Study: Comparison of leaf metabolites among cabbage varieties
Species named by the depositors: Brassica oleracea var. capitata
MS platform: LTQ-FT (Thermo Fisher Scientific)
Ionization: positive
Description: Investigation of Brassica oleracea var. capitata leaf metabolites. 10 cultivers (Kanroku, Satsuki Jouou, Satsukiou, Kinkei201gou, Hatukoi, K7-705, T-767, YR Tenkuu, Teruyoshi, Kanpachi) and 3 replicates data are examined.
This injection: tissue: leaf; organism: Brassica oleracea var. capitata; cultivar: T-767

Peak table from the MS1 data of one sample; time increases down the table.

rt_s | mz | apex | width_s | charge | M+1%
2936 | 812.516 | 2.0e4 | 14 | - | -
2936 | 266.232 | 1.4e4 | 9 | - | -
2936 | 377.047 | 1.2e4 | 18 | - | -
2938 | 519.138 | 1.3e4 | 20 | - | -
2938 | 611.168 | 1.0e4 | 30 | - | -
2938 | 642.211 | 1.0e4 | 9 | - | -
2938 | 382.038 | 6.5e3 | 16 | - | -
2940 | 1125.725 | 1.4e4 | 34 | - | -
2940 | 1127.690 | 1.2e4 | 18 | - | -
2940 | 378.049 | 8.9e3 | 13 | - | -
2940 | 378.007 | 4.9e3 | 18 | - | -
2942 | 235.165 | 3.4e4 | 11 | - | -
2942 | 382.029 | 3.3e4 | 7 | - | -
2942 | 738.549 | 3.1e4 | 63 | - | -
2944 | 308.000 | 3.6e4 | 41 | - | -
2944 | 327.272 | 2.5e4 | 13 | - | -
2944 | 540.605 | 1.3e4 | 13 | - | -
2946 | 1061.687 | 1.3e4 | 16 | - | -
2946 | 811.902 | 1.1e4 | 40 | - | -
2947 | 235.161 | 6.9e3 | 22 | - | -
2949 | 359.751 | 1.1e4 | 15 | - | -
2949 | 376.051 | 8.6e3 | 13 | - | -
2949 | 540.930 | 5.2e3 | 7 | - | -
2951 | 541.281 | 2.9e4 | 52 | - | -
2951 | 551.853 | 1.1e4 | 15 | - | -
2951 | 728.333 | 7.3e3 | 25 | - | -
2953 | 309.997 | 2.2e4 | 11 | - | -
2953 | 345.282 | 1.8e4 | 48 | - | -
2953 | 612.290 | 8.5e3 | 13 | - | -
2953 | 592.406 | 8.3e3 | 9 | - | -
2953 | 717.515 | 6.2e3 | 16 | - | -
2953 | 382.017 | 5.6e3 | 18 | - | -
2955 | 924.270 | 1.2e4 | 55 | - | -
2955 | 796.521 | 1.1e4 | 9 | - | -
2955 | 1104.705 | 1.1e4 | 20 | - | -
2955 | 1361.259 | 8.4e3 | 25 | - | -
2957 | 378.019 | 1.5e4 | 27 | - | -
2957 | 812.516 | 8.2e3 | 9 | - | -
2958 | 235.186 | 1.0e4 | 11 | - | -
2958 | 742.355 | 1.0e4 | 35 | - | -
2960 | 716.584 | 1.4e4 | 16 | - | -
2960 | 642.211 | 8.5e3 | 14 | - | -
2962 | 630.191 | 1.8e4 | 28 | - | -
2962 | 1044.659 | 1.5e4 | 16 | - | -
2962 | 539.604 | 1.2e4 | 16 | - | -
2962 | 1121.639 | 9.7e3 | 27 | - | -
2962 | 611.168 | 9.6e3 | 33 | - | -
2964 | 540.621 | 7.0e3 | 14 | - | -
2965 | 309.997 | 2.7e4 | 21 | - | -
2965 | 811.342 | 6.3e3 | 19 | - | -
2967 | 380.022 | 2.7e4 | 984 | - | -
2967 | 1219.779 | 2.0e4 | 92 | - | -
2967 | 716.553 | 1.5e4 | 10 | - | -
2969 | 327.271 | 3.5e4 | 27 | - | -
2969 | 382.029 | 3.1e4 | 12 | - | -
2969 | 266.232 | 2.3e4 | 32 | - | -
2969 | 539.624 | 1.7e4 | 27 | - | -
2969 | 359.754 | 1.4e4 | 10 | - | -
2971 | 796.521 | 1.4e4 | 10 | - | -
2971 | 540.594 | 8.4e3 | 11 | - | -
2972 | 1139.573 | 1.6e4 | 34 | - | -
2972 | 727.394 | 1.3e4 | 24 | - | -
2972 | 1107.675 | 1.2e4 | 31 | - | -
2974 | 1102.619 | 1.2e4 | 68 | - | -
2976 | 380.037 | 2.5e4 | 12 | - | -
2976 | 726.300 | 2.4e4 | 7 | - | -
2976 | 378.019 | 1.8e4 | 10 | - | -
2978 | 811.401 | 2.3e4 | 45 | - | -
2978 | 729.368 | 1.2e4 | 46 | - | -
2978 | 519.138 | 9.8e3 | 15 | - | -
2979 | 327.271 | 2.9e4 | 13 | - | -
2979 | 982.476 | 1.4e4 | 17 | - | -
2979 | 1121.733 | 1.1e4 | 30 | - | -
2979 | 1118.803 | 4.7e3 | 13 | - | -
2981 | 345.282 | 1.6e4 | 26 | - | -
2981 | 1139.728 | 5.3e3 | 10 | - | -
2984 | 382.029 | 3.0e4 | 13 | - | -
2984 | 495.114 | 3.0e4 | 47 | - | -
2984 | 551.853 | 1.4e4 | 19 | - | -
2984 | 237.187 | 9.6e3 | 33 | - | -
2986 | 981.473 | 2.0e4 | 65 | 2 | 87
2986 | 1067.642 | 1.4e4 | 37 | - | -
2986 | 1127.690 | 1.3e4 | 27 | - | -
2986 | 960.662 | 1.3e4 | 36 | - | -
2986 | 1123.794 | 1.2e4 | 93 | - | -
2986 | 644.591 | 1.1e4 | 10 | - | -
2986 | 381.025 | 4.5e3 | 12 | - | -
2988 | 376.022 | 2.0e4 | 18 | - | -
2988 | 266.232 | 1.5e4 | 7 | - | -
2988 | 379.047 | 8.3e3 | 63 | - | -
2991 | 539.622 | 1.1e4 | 10 | - | -
2991 | 810.454 | 9.8e3 | 150 | - | -
2991 | 728.383 | 6.7e3 | 17 | - | -
2993 | 1104.704 | 7.2e3 | 16 | - | -
2994 | 1044.659 | 1.1e4 | 17 | - | -
2994 | 223.574 | 9.7e3 | 24 | - | -
2994 | 382.018 | 6.4e3 | 16 | - | -
2996 | 269.813 | 1.2e4 | 22 | - | -
2996 | 1102.633 | 9.5e3 | 20 | - | -
2996 | 382.034 | 7.6e3 | 16 | - | -
